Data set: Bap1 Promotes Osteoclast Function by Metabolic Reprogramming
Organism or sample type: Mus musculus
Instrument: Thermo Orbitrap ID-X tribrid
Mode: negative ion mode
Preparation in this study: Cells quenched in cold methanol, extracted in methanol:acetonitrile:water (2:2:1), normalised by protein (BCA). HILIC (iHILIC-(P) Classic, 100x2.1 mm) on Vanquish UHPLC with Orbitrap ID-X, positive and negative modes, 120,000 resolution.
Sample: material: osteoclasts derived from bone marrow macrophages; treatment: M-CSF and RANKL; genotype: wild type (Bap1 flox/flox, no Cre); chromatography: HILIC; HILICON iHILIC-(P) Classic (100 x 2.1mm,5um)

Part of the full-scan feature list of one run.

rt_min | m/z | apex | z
4.00 | 288.778 | 1.1e4 | -
4.00 | 152.996 | 1.0e4 | -
4.00 | 400.184 | 9.4e3 | -
4.00 | 256.094 | 9.3e3 | -
4.00 | 720.876 | 8.3e3 | -
4.00 | 320.093 | 4.6e3 | -
4.00 | 112.999 | 4.5e3 | -
4.00 | 133.052 | 4.1e3 | -
4.00 | 214.028 | 4.1e3 | -
4.00 | 319.241 | 3.9e3 | -
4.00 | 268.130 | 3.4e3 | -
4.00 | 74.940 | 3.1e3 | -
4.00 | 150.889 | 2.8e3 | -
4.00 | 229.108 | 2.6e3 | -
4.00 | 200.951 | 2.2e3 | -
4.03 | 294.110 | 1.2e4 | -
4.03 | 211.049 | 9.6e3 | -
4.03 | 182.057 | 6.9e3 | -
4.03 | 89.970 | 6.8e3 | -
4.03 | 501.232 | 6.2e3 | -
4.03 | 227.093 | 2.9e3 | -
4.06 | 175.072 | 2.9e4 | -
4.06 | 70.946 | 1.9e4 | -
4.06 | 140.976 | 1.8e4 | -
4.06 | 233.078 | 1.6e4 | -
4.06 | 331.126 | 1.3e4 | -
4.06 | 208.029 | 1.3e4 | -
4.06 | 572.113 | 1.0e4 | -
4.06 | 534.295 | 9.8e3 | -
4.06 | 358.173 | 8.2e3 | -
4.06 | 195.976 | 8.1e3 | -
4.06 | 144.970 | 7.3e3 | -
4.06 | 193.979 | 6.4e3 | -
4.06 | 347.157 | 4.6e3 | -
4.06 | 125.946 | 4.4e3 | -
4.06 | 326.072 | 3.8e3 | -
4.06 | 213.046 | 3.2e3 | -
4.06 | 98.974 | 2.9e3 | -
4.06 | 131.036 | 2.0e3 | -
4.09 | 91.022 | 3.2e4 | -
4.09 | 178.051 | 3.1e4 | -
4.09 | 132.030 | 2.9e4 | -
4.09 | 587.267 | 2.7e4 | -
4.09 | 116.035 | 2.0e4 | -
4.09 | 330.167 | 1.9e4 | -
4.09 | 272.125 | 1.7e4 | -
4.09 | 500.309 | 1.5e4 | -
4.09 | 293.131 | 1.3e4 | -
4.09 | 329.146 | 1.1e4 | -
4.09 | 173.497 | 1.0e4 | -
4.09 | 360.033 | 1.0e4 | -
4.09 | 276.120 | 9.2e3 | -
4.09 | 356.157 | 8.5e3 | -
4.09 | 370.173 | 8.4e3 | -
4.09 | 494.276 | 8.3e3 | -
4.09 | 317.147 | 8.1e3 | -
4.09 | 649.339 | 7.4e3 | -
4.09 | 164.012 | 7.4e3 | -
4.09 | 254.939 | 7.0e3 | -
4.09 | 291.210 | 6.8e3 | -
4.09 | 197.973 | 5.1e3 | -
4.09 | 299.136 | 5.1e3 | -
4.09 | 175.061 | 4.9e3 | -
4.09 | 130.090 | 4.7e3 | -
4.09 | 486.220 | 4.6e3 | -
4.09 | 158.046 | 4.4e3 | -
4.09 | 144.030 | 4.1e3 | -
4.09 | 395.157 | 3.8e3 | -
4.09 | 136.862 | 3.3e3 | -
4.09 | 404.167 | 2.6e3 | -
4.09 | 342.167 | 2.4e3 | -
4.09 | 440.144 | 2.3e3 | -
4.12 | 581.295 | 3.5e4 | 1
4.12 | 293.115 | 3.4e4 | -
4.12 | 287.136 | 2.6e4 | -
4.12 | 162.982 | 2.4e4 | -
4.12 | 313.152 | 2.3e4 | -
4.12 | 239.004 | 2.1e4 | -
4.12 | 222.098 | 1.7e4 | -
4.12 | 374.139 | 1.6e4 | -
4.12 | 163.025 | 1.4e4 | -
4.12 | 149.046 | 1.4e4 | -
4.12 | 96.971 | 1.3e4 | -
4.12 | 346.161 | 1.3e4 | -
4.12 | 131.046 | 1.2e4 | -
4.12 | 179.056 | 1.2e4 | -
4.12 | 316.151 | 1.1e4 | -
4.12 | 685.203 | 9.3e3 | -
4.12 | 399.189 | 9.1e3 | -
4.12 | 292.122 | 9.0e3 | -
4.12 | 413.205 | 8.1e3 | -
4.12 | 207.051 | 7.5e3 | -
4.12 | 360.177 | 6.9e3 | -
4.12 | 401.204 | 6.3e3 | -
4.12 | 98.968 | 6.3e3 | -
4.12 | 236.079 | 5.8e3 | -
4.12 | 238.008 | 5.5e3 | -
4.12 | 68.996 | 4.6e3 | -
4.12 | 187.061 | 4.5e3 | -
4.12 | 118.992 | 2.9e3 | -
4.12 | 410.114 | 2.6e3 | -
4.12 | 111.056 | 2.4e3 | -
4.12 | 83.026 | 2.0e3 | -
4.12 | 138.020 | 1.9e3 | -
4.15 | 342.096 | 3.3e4 | 2
4.15 | 88.004 | 3.2e4 | -
4.15 | 307.128 | 3.2e4 | -
4.15 | 80.965 | 3.0e4 | -
4.15 | 290.088 | 2.8e4 | -
4.15 | 245.114 | 2.7e4 | -
4.15 | 302.136 | 2.1e4 | -
4.15 | 227.104 | 1.9e4 | -
4.15 | 225.099 | 1.7e4 | -
4.15 | 232.094 | 1.6e4 | -
4.15 | 269.014 | 1.4e4 | -
4.15 | 725.418 | 1.4e4 | -
4.15 | 202.083 | 1.2e4 | -
4.15 | 279.099 | 1.2e4 | -
4.15 | 215.056 | 8.6e3 | -
4.15 | 638.280 | 6.1e3 | -
4.15 | 229.072 | 5.6e3 | -
4.15 | 362.207 | 5.2e3 | -
4.15 | 308.099 | 5.2e3 | -
4.15 | 217.108 | 4.6e3 | -
4.15 | 215.093 | 4.6e3 | -
4.15 | 245.103 | 4.4e3 | -
4.15 | 171.077 | 4.0e3 | -
4.15 | 386.168 | 4.0e3 | -
4.15 | 160.061 | 3.9e3 | -
4.15 | 84.009 | 3.8e3 | -
4.15 | 403.183 | 3.6e3 | -
4.15 | 189.077 | 3.2e3 | -
4.15 | 172.063 | 3.0e3 | -
4.15 | 178.054 | 2.6e3 | -
4.15 | 126.020 | 2.3e3 | -
4.15 | 213.150 | 2.3e3 | -
4.15 | 213.077 | 2.3e3 | -
4.18 | 93.009 | 3.2e4 | -
4.18 | 123.902 | 1.8e4 | -
4.18 | 797.436 | 1.1e4 | -
4.18 | 142.051 | 1.1e4 | -
4.18 | 382.082 | 9.2e3 | -
4.18 | 545.258 | 6.9e3 | -
4.18 | 417.199 | 6.5e3 | -
4.18 | 458.299 | 5.3e3 | -
4.18 | 141.021 | 5.1e3 | -
4.18 | 185.082 | 5.0e3 | -
4.18 | 233.103 | 4.7e3 | -
4.18 | 391.235 | 3.1e3 | -
4.18 | 133.052 | 3.0e3 | -
4.18 | 143.108 | 2.8e3 | -
4.20 | 89.024 | 3.5e4 | -
4.20 | 216.099 | 3.2e4 | -
4.20 | 119.035 | 1.4e4 | -
4.20 | 147.030 | 9.3e3 | -
4.20 | 371.103 | 6.8e3 | -
4.20 | 220.083 | 5.3e3 | -
4.20 | 433.193 | 4.5e3 | -
4.20 | 334.991 | 4.1e3 | -
4.20 | 153.030 | 3.7e3 | -
4.20 | 157.087 | 3.3e3 | -
4.20 | 201.088 | 2.8e3 | -
4.20 | 307.041 | 2.4e3 | -
4.20 | 111.009 | 1.9e3 | -
4.23 | 283.068 | 2.7e4 | -
4.23 | 159.041 | 2.1e4 | -
4.23 | 126.905 | 1.9e4 | -
4.23 | 117.019 | 1.7e4 | -
4.23 | 149.047 | 1.5e4 | -
4.23 | 87.009 | 1.4e4 | -
4.23 | 262.105 | 1.4e4 | -
4.23 | 190.051 | 1.1e4 | -
4.23 | 100.040 | 9.4e3 | -
4.23 | 672.395 | 5.3e3 | -
4.23 | 157.050 | 4.8e3 | -
4.23 | 486.276 | 4.7e3 | -
4.23 | 200.068 | 4.6e3 | -
4.23 | 144.045 | 4.1e3 | -
4.23 | 374.168 | 4.0e3 | -
4.23 | 134.036 | 3.6e3 | -
4.23 | 253.086 | 3.5e3 | -
4.23 | 143.046 | 3.4e3 | -
4.23 | 141.030 | 3.4e3 | -
4.23 | 311.169 | 3.3e3 | -
4.23 | 219.087 | 2.8e3 | -
4.23 | 172.098 | 2.2e3 | -
4.23 | 456.257 | 2.2e3 | -
4.23 | 442.304 | 2.0e3 | -
4.23 | 339.200 | 1.9e3 | -
4.26 | 112.052 | 3.1e4 | -
4.26 | 101.024 | 2.9e4 | -
4.26 | 283.078 | 2.3e4 | 1
4.26 | 243.062 | 1.9e4 | 1
4.26 | 185.012 | 1.2e4 | -
4.26 | 150.039 | 1.2e4 | -
4.26 | 227.202 | 1.1e4 | -
4.26 | 387.188 | 8.1e3 | -
4.26 | 110.036 | 7.5e3 | -
4.26 | 278.055 | 7.5e3 | -
4.26 | 302.099 | 7.3e3 | -
